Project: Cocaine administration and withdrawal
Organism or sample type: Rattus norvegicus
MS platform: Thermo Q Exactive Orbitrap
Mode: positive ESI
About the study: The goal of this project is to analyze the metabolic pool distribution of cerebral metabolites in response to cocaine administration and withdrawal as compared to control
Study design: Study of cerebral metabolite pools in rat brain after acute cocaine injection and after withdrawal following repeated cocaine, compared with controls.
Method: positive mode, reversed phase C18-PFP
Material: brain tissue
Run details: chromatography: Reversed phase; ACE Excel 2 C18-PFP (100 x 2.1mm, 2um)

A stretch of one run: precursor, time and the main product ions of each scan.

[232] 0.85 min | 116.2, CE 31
# LARGE, above 15% of base peak
70.1

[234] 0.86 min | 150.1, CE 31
# LARGE, above 15% of base peak
132.1,150.2,131.3,123.2,133.1,103.2,121.2,122.2
# SMALL, below 15%
93.2,104.1,107.1,94.2,130.0,108.1,79.2,120.3,105.1,102.1,134.3,96.2,89.1

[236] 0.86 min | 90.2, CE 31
# LARGE, above 15% of base peak
72.1,62.1
# SMALL, below 15%
61.3,72.8

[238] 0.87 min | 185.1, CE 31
# LARGE, above 15% of base peak
93.1,167.1
# SMALL, below 15%
110.1,139.1,166.3,86.2,75.1,141.0,157.1,168.1,138.2,149.1,125.2

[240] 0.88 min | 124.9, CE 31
# LARGE, above 15% of base peak
107.2,97.2,106.1,81.2
# SMALL, below 15%
68.1,108.1,96.2,69.1,82.2,83.2,79.1,80.2,98.1,125.0

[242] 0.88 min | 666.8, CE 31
# LARGE, above 15% of base peak
648.4,631.3,446.6,649.2,630.4,476.2,567.9,629.4,536.7,632.2,342.1,502.8,356.2,465.3
# SMALL, below 15%
647.6,541.3,551.3,343.2,444.8

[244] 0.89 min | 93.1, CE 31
# LARGE, above 15% of base peak
75.2
# SMALL, below 15%
57.1

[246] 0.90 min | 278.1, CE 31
# LARGE, above 15% of base peak
260.1

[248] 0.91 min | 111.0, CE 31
# LARGE, above 15% of base peak
93.1,83.2,69.2,95.2,82.5,68.2
# SMALL, below 15%
67.2,111.1,94.0,55.1,81.5,92.0

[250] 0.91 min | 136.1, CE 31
# LARGE, above 15% of base peak
136.1,107.1,89.2,93.1,118.0
# SMALL, below 15%
119.1,108.1,90.2,117.2,113.8,109.2,94.3,57.4,79.1,71.0

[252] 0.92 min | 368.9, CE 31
# LARGE, above 15% of base peak
359.9,337.7,189.0
# SMALL, below 15%
338.4,351.0,161.1,143.1

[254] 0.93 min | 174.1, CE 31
# LARGE, above 15% of base peak
114.1
# SMALL, below 15%
155.8,70.2,112.2
